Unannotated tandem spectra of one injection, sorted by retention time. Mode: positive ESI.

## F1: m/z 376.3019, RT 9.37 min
strong (>30%): 98.9846 104.0740 109.0955 111.0436 117.0647 131.0858 149.0953 152.1437 155.0097 166.9521 179.1004 189.1464 193.0778 197.1338 197.7715 207.1016 231.1394 233.1499 235.1325 241.0535 263.1243 275.1955 314.2097 315.2554 317.2021 319.1780 319.2104 321.1982 331.2135 357.2348 357.3025 359.1402 373.2283 374.3365 374.3711 376.3022

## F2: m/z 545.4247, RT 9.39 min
strong (>30%): 485.4099 543.3359 543.4396 545.4229
medium (5-30%): 118.0724 123.0393 139.1380 163.1523 167.1448 175.1378 189.0801 193.0859 209.0752 233.1132 273.1355 275.1754 295.1568 299.0436 307.1203 319.1824 332.1919 346.2010 360.1482 374.1986 375.3209 387.2139 389.2444 404.3542 431.2637 445.3641 457.3966 472.3339 483.4154 487.3760 525.6486 542.8307

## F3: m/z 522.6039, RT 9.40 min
strong (>30%): 125.0944 131.0060 135.0830 137.1326 173.1366 185.1219 186.0844 219.0967 235.1506 251.1218 257.1119 263.1208 279.1293 283.3204 284.2959 312.3218 351.1812 361.2822 366.2740 367.0668 374.2822 375.2614 377.3148 384.1810 392.3499 402.3076 407.2409 411.3193 420.2032 457.4008 464.5167 481.3019 519.2705 519.4002 520.4434 520.4776

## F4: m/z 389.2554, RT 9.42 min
strong (>30%): 389.2504
medium (5-30%): 109.1018 111.1163 119.0827 121.0279 123.0440 135.1111 142.0813 149.0231 163.1069 163.1400 166.0842 173.1185 184.8840 209.0830 215.1207 252.1075 261.1076 263.0311 265.1011 277.1526 279.1589 295.1917 300.1606 305.1813 318.2349 319.2690 331.1906 333.1780 334.9845 335.1885 345.1288 358.1462 374.3524 387.2270 387.2511

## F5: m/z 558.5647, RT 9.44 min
strong (>30%): 123.1237 137.1315 139.1057 170.8844 179.1436 195.1220 209.1294 216.9230 223.0945 243.1414 284.2930 284.3145 286.3278 287.9636 307.1417 319.2197 351.1789 359.1381 373.2448 388.3054 401.2840 459.3867 469.3861 471.2810 485.4062 487.4254 499.3434 501.3429 501.4290 525.3542 535.3047 539.4294 555.4672 555.8754 556.4412 556.4961

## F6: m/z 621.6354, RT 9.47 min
strong (>30%): 284.2946 303.3047 321.3160 338.3389 339.3462 619.3981
medium (5-30%): 45.9973 109.1039 123.1147 157.1083 165.0828 167.1375 181.0799 184.1729 191.1470 199.1709 209.0829 234.1206 235.2335 269.1346 275.2024 276.2765 282.2918 283.3076 285.0893 286.3060 295.1540 351.2267 402.3764 429.2856 510.5552 519.4440 548.4755 619.2822 619.3625 619.4738

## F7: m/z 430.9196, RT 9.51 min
strong (>30%): 158.9646 226.9531 429.2146 429.2565 429.2627 429.3666
medium (5-30%): 90.9759 123.0775 149.0522 161.1257 165.0475 167.1817 206.1727 234.2066 249.1432 263.1319 277.1812 302.1474 333.2122 343.2760 359.2215 361.2046 361.3370 367.7554 373.2354 375.2224 383.3703 414.2658 414.3480 416.8746 421.2750 428.2565 429.2791 429.3273

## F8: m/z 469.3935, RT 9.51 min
strong (>30%): 172.1131 466.5344 469.3869
medium (5-30%): 96.0917 107.0846 110.1023 124.1197 137.0990 165.0500 166.1257 174.1102 176.0432 208.2239 229.0331 243.0889 247.2086 253.1046 258.1323 263.1448 267.1223 269.1419 273.0678 276.2046 288.2510 296.1747 304.1989 403.3164 409.2538 413.3478 421.2995 427.3180 452.2798 467.2158 467.2892 467.3180 467.5335

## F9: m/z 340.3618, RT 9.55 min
strong (>30%): 88.0756 91.0535 105.0673 107.0863 111.1186 114.1354 121.1023 130.1261 132.0882 135.0023 136.1216 137.0986 142.1571 148.1201 149.0711 163.1501 166.0790 167.1992 177.0868 179.1432 181.0905 183.0644 192.1112 214.2486 228.2258 234.1267 236.1715 240.2201 255.1629 271.3266 272.3195 293.2354 297.3326 302.9115 331.8915 338.3480

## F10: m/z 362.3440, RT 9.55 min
strong (>30%): 90.9759 123.0948 139.0772 158.0977 158.9677 159.9626 179.1459 187.1560 209.1203 222.1183 226.9477 240.1861 247.1609 247.1828 249.1392 256.1782 269.3043 276.1706 291.1635 293.1604 303.1505 303.1956 304.1216 305.1742 305.2109 307.1035 307.1569 307.2360 323.1461 331.2428 344.1938 360.1073 360.2660 360.3189
medium (5-30%): 172.0647 301.1716

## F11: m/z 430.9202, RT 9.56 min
strong (>30%): 158.9636 226.9514 429.2683 429.3260 429.3692
medium (5-30%): 97.0654 99.0441 104.8858 123.0948 135.0509 163.0890 166.1688 181.1548 205.0846 211.2064 214.1175 227.9613 263.0891 273.2679 277.1041 318.1743 319.1823 319.2261 333.1581 345.2728 361.2201 368.1283 371.1283 375.3079 387.2228 407.1212 414.3576 415.3954 429.1708 429.2231 429.2909

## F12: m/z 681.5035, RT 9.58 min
strong (>30%): 341.3575 540.4741 638.4488 679.4598
medium (5-30%): 109.0623 123.1124 157.1008 164.0078 205.1986 226.9493 231.1517 237.1482 244.9785 263.1168 265.0977 308.1961 317.2130 326.1801 333.2380 340.3519 343.1569 397.2902 438.4946 452.5145 466.5404 471.3437 541.4765 547.4783 567.5677 613.4479 615.3472 639.4503 678.3708 678.7182 679.2420 679.9348

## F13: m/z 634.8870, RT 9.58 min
strong (>30%): 226.9530 239.1293 247.1296 276.2533 362.9266 364.9618 430.9103 432.8475 433.1871 455.0848 549.3799 567.3324 631.4839 632.4982 632.5403
medium (5-30%): 138.0604 162.8858 211.1659 233.1805 253.1639 267.1171 278.1852 295.1539 303.1124 389.1992 389.3052 399.2762 406.3264 407.3943 421.2205 432.9262 469.8034 556.3200 569.2618 579.7712 599.4694

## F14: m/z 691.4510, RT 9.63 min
strong (>30%): 216.9202 233.0800 251.0907 269.1017 336.1617 466.5337 628.4705 629.4713 631.4181 688.4678 689.5263
medium (5-30%): 123.0836 131.0904 149.0929 156.1094 193.1912 215.1612 226.9534 278.1817 305.2504 308.1504 331.3004 349.2648 353.0564 357.0617 377.2765 410.1585 417.3688 420.9465 423.2036 475.3759 597.3461 613.5115 655.3199 671.5913 689.4791

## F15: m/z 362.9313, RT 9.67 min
strong (>30%): 158.9661 226.9479 361.2293 361.2708
medium (5-30%): 109.0996 111.0497 123.0814 142.0858 153.0977 179.1039 193.0806 208.1427 213.0934 223.0892 227.1775 231.2090 249.1540 252.1198 263.1987 267.1204 273.1424 284.3401 293.1739 295.0170 297.1231 303.1469 305.1601 305.2470 306.2249 315.1530 319.2223 333.2633 360.3186 361.1125 361.1548 361.3659

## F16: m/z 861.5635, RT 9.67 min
strong (>30%): 466.5331 467.5356
medium (5-30%): 181.1305 210.0941 283.9777 291.2074 325.0342 329.1593 337.2318 338.2267 399.1367 415.1705 421.2039 461.3174 465.5549 466.4185 471.2371 473.2361 482.5224 502.8846 510.5520 527.2969 537.6266 550.6119 556.0192 563.2277 581.2491 582.2512 593.0974 637.3055 638.2674 638.3105 665.2314 858.6147 858.7046 859.6399

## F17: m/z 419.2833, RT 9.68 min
strong (>30%): 109.0955 123.0461 126.9960 127.0342 143.0935 149.0249 169.1141 179.0685 190.9129 194.0803 205.0816 205.1215 207.1418 233.0770 234.1234 256.0569 275.1559 283.1901 291.1531 304.1631 329.2243 335.2242 342.2098 357.1634 359.1408 360.2635 362.3503 363.2439 371.2326 376.3880 381.1757 393.7552 401.2629 401.3188 417.2487 417.3764

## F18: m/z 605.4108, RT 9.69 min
strong (>30%): 137.0564 161.0584 225.0749 226.9532 305.1891 349.1700 466.5445 488.8041 493.2748 545.3808 546.3841 602.3749 603.4203 603.4974
medium (5-30%): 137.1333 144.0735 163.0721 173.1390 200.9580 226.0806 243.1063 249.1105 251.0808 254.1429 272.9447 307.1656 319.1899 335.1494 387.2260 404.2982 421.2156 433.2518 537.2983 602.4654 602.5211 603.8571

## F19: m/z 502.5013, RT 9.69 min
strong (>30%): 109.0309 109.0641 147.0462 147.0800 165.0901 169.1605 211.1279 223.1276 226.9492 233.1253 235.1261 239.1350 245.1477 263.1531 277.1334 284.1082 293.0372 327.2191 345.2204 350.0184 359.2158 361.2822 371.1851 389.2691 393.1544 393.2138 403.2465 415.4030 435.2558 438.7924 441.3435 445.2622 445.3792 466.2803 499.3652 500.2916

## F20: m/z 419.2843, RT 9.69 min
strong (>30%): 104.9997 149.0229 163.0658 194.0828 226.9582 266.1449 303.1776 313.2440 360.3219 401.2225 417.2649 417.3009 417.3702
medium (5-30%): 113.0618 123.0813 137.1403 161.0819 175.1430 177.0922 179.0683 199.0328 207.2017 223.0265 233.8065 247.0696 263.1176 279.1515 306.1409 351.2707 355.0746 361.2103 373.2279 394.3552 400.1787 402.2997 403.2348

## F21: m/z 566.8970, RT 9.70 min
strong (>30%): 226.9513 263.1324 282.3148 521.5907 563.3898 564.4290 564.6405 565.3667
medium (5-30%): 123.1254 130.1622 170.1897 175.9472 221.2200 227.9618 240.0438 293.2109 294.9388 352.1665 352.8840 362.9251 427.3075 464.3011 465.4297 482.4837 502.3529 522.6002 528.2757 548.5723 549.5775 563.3555 563.5340 564.3770 565.2740

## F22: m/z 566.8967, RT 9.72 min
strong (>30%): 158.9622 226.9514 520.5794
medium (5-30%): 71.9069 109.1023 125.0990 132.1294 148.0959 151.1457 155.1065 189.1654 227.9505 235.1236 275.1264 277.1671 303.1125 305.2403 325.1206 348.2304 357.1449 393.2659 401.3231 406.3747 423.2556 441.4406 487.2530 503.3119 510.2898 521.5783 529.3707 563.3771 564.3781 564.7407 564.8210 565.3477 565.3920

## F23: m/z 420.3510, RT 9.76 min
strong (>30%): 50.0062 105.0673 114.8553 122.0284 122.0593 123.0395 123.0793 123.1169 127.0344 137.0987 149.0226 149.0615 178.1219 207.1392 211.0880 222.9023 231.0913 232.0969 245.1532 249.1425 271.1596 277.1540 280.2921 296.3350 306.2985 329.1851 339.3293 360.3139 361.2704 363.1772 373.2981 401.3061 402.3008 417.3028 417.3563 418.3704

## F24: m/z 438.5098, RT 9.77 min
strong (>30%): 91.0554 109.0665 111.1172 115.0772 123.0374 123.1189 129.0522 164.0896 174.1308 186.9819 189.1655 191.0728 193.0864 196.1071 214.2531 219.1385 225.2201 232.9011 235.1298 243.9518 250.1111 251.2297 269.1543 270.2820 299.1236 305.1988 307.2641 315.1923 321.1994 322.1060 322.3097 353.1991 372.2007 379.1660 435.2362 436.2723

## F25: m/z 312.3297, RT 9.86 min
strong (>30%): 267.1852 312.3253
medium (5-30%): 100.0747 111.0793 123.0439 135.0785 139.1311 152.1437 167.0858 176.0636 186.1865 211.0732 225.1152 265.1493 267.2991 294.3131

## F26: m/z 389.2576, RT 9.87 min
strong (>30%): 96.0562 127.0678 149.0224 149.1318 152.0749 163.0686 164.1097 166.0865 175.1116 195.1436 199.0948 200.2028 248.0470 249.1139 261.9988 262.0504 263.1147 276.1241 277.1801 287.1425 303.1884 305.1670 319.2329 325.8025 329.2062 330.1965 331.1839 331.2389 333.1216 333.2305 334.1504 335.2099 352.8657 374.3519 387.1904 387.2397

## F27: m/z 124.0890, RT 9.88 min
strong (>30%): 106.0659 107.0730 108.0750 122.1007

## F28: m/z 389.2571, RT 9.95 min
strong (>30%): 123.0504 133.0665 139.0723 149.0223 173.0788 184.8836 209.0768 218.1257 233.1163 234.1171 242.1577 246.1446 247.1698 251.1156 272.1266 277.0970 303.2124 304.1593 306.7647 307.1797 308.1118 323.1420 329.1698 329.2132 331.1424 331.1959 331.2567 332.1847 332.2137 334.1682 341.2050 351.1962 378.9753 387.1790 387.2245 387.2848

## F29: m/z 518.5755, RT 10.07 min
strong (>30%): 515.3679 515.4412 515.5283 516.4424
medium (5-30%): 113.0599 122.0987 125.0211 137.1335 173.1314 181.0877 193.0475 207.1362 255.1661 270.3127 275.1131 277.1802 279.1587 284.2831 293.1263 294.3099 331.1754 339.1389 339.2378 370.2124 391.2869 402.2165 413.3048 444.8467 445.3590 457.4016 459.2533 471.2928 499.2671 509.0899 514.2809 515.4784

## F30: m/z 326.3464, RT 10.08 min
strong (>30%): 110.1082 121.1022 137.0380 139.0795 140.1448 147.1141 152.0456 167.0717 172.0210 181.0743 186.2242 189.0476 189.1626 193.0834 199.1371 207.0932 208.2117 213.1139 237.1175 256.2577 260.0664 270.2751 279.1187
medium (5-30%): 109.0976 324.2669

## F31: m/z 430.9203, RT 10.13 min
strong (>30%): 158.9637 226.9496
medium (5-30%): 98.1032 113.0616 123.0547 133.0848 137.0540 149.0124 151.1439 165.0914 193.0830 205.1152 215.1333 215.1755 243.1806 286.3029 287.1960 288.8985 289.2132 290.1753 290.2194 329.7874 333.1391 338.9402 347.2014 389.1943 395.9613 399.2394 413.3322 424.8054 428.2503 429.2512 429.2988 429.3351 429.3669 429.4164

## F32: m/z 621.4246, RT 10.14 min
strong (>30%): 293.1324 432.3786 497.2890 618.4803 619.3995 619.4733 621.4171
medium (5-30%): 109.0974 137.0610 146.0703 151.1563 158.9601 166.0606 186.1228 195.1850 214.0733 245.9976 251.1248 252.1288 267.0644 281.1768 297.1397 334.9689 335.3005 342.1797 347.2496 353.1568 379.1687 399.1996 405.2910 418.3365 433.2564 436.8640 520.5757 554.3675 600.6016

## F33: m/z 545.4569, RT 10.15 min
strong (>30%): 188.1725 291.1593 362.2738 457.4535 458.4303 485.3934 502.4919 542.4683 542.8918 543.3994 543.4339 543.4623
medium (5-30%): 111.0078 115.0769 123.1153 139.0745 177.1663 194.0910 213.1076 275.1323 283.1293 335.2094 353.2690 369.1286 374.3551 377.3069 389.3357 394.3036 409.2595 417.2909 431.2826 460.3637 487.3000 542.3483 543.1296 543.5495

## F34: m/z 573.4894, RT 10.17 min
strong (>30%): 123.0409 221.1642 571.4662 573.4860
medium (5-30%): 111.0814 123.0969 151.1487 180.9940 191.0643 193.0945 195.0659 235.1723 261.1781 289.2104 307.1382 345.1729 359.2164 371.1614 372.1603 390.2718 419.3027 420.1998 431.2523 468.8504 473.4173 485.2822 490.3065 515.3756 529.4254 530.4792 535.2472 570.3716 570.5048 570.8740 571.3284 571.6130

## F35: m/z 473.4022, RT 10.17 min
strong (>30%): 107.0575 116.0517 121.0081 121.1000 140.0341 147.0996 147.1165 172.1105 174.1228 177.1058 179.0659 183.8677 193.0917 249.1109 268.1916 274.1434 275.1923 293.1705 301.1093 361.1617 373.2362 373.2661 376.1951 388.3514 390.1844 391.2396 407.2014 413.3331 415.2511 419.3149 455.2418 455.2758 470.4679 471.2744 471.3228 471.3762

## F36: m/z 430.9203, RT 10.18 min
strong (>30%): 158.9636 226.9481
medium (5-30%): 123.0792 146.9813 159.9676 161.0922 175.1485 205.0881 207.0960 215.2460 221.1197 229.0382 249.1328 252.8852 263.1310 273.0865 299.1887 301.1335 301.1749 319.1949 346.2201 348.2785 362.2822 372.2140 373.3030 375.2113 378.0193 387.2109 401.1753 429.2174 429.2291 429.3047 429.3136 429.3190

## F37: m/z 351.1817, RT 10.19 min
strong (>30%): 109.1080 122.0920 139.1124 167.1013 179.1417 200.1466 203.1084 224.0952 262.2245 265.1494 277.1404 277.2067 283.1198 289.1427 291.1565 292.2953 293.1841 293.2114 309.1996 312.2976 334.1578 334.3434 349.1296 349.1805 349.2300 351.1836
medium (5-30%): 109.0789 219.1265 238.1085 293.8491 333.2016 335.3449 349.2560

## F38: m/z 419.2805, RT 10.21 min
strong (>30%): 417.2509 419.2755
medium (5-30%): 111.0467 158.9618 179.0588 181.8441 191.0867 193.0478 204.1454 226.9470 247.0893 250.1805 255.1729 263.1627 275.1994 276.2107 293.1369 303.1129 307.1074 319.1803 320.2301 329.2070 330.1466 332.2256 336.2135 348.1826 352.1789 359.2284 360.1834 361.1958 361.2692 371.2429 376.2151 417.1474 417.2731 417.2920

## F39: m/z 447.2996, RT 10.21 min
strong (>30%): 158.9768 165.0868 179.0902 237.1241 241.8272 310.8087 335.1633 337.2106 389.2410 441.6677 445.2662 445.3214 445.3616
medium (5-30%): 55.9341 123.0751 128.9529 131.0656 185.0601 192.1749 209.1292 235.1286 249.1069 249.1741 261.1432 291.1843 293.1660 294.1124 303.1891 319.1909 347.3029 380.2794 387.2273 389.1880 390.1899 391.3191 445.1936

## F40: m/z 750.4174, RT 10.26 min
strong (>30%): 494.5644 495.5683 709.3760 711.3793 748.5326
medium (5-30%): 158.9624 177.0901 177.1086 226.9510 251.2361 280.2708 301.1649 321.2851 365.1674 373.3097 379.3173 397.2627 407.3103 417.7763 422.8687 447.4579 495.2998 496.5736 530.4615 548.8161 587.1176 613.5223 664.5755 688.5101 689.4736 710.3909 738.5326 746.8496 747.8444 748.6147 748.8694

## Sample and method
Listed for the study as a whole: Acropora, Porites
Instrument: maXis
Extract: 70% methanol
Transect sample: D
Method: maXis qTOF positive mode
Setting: Malden island
Material: coral or algae tissue disc
Project: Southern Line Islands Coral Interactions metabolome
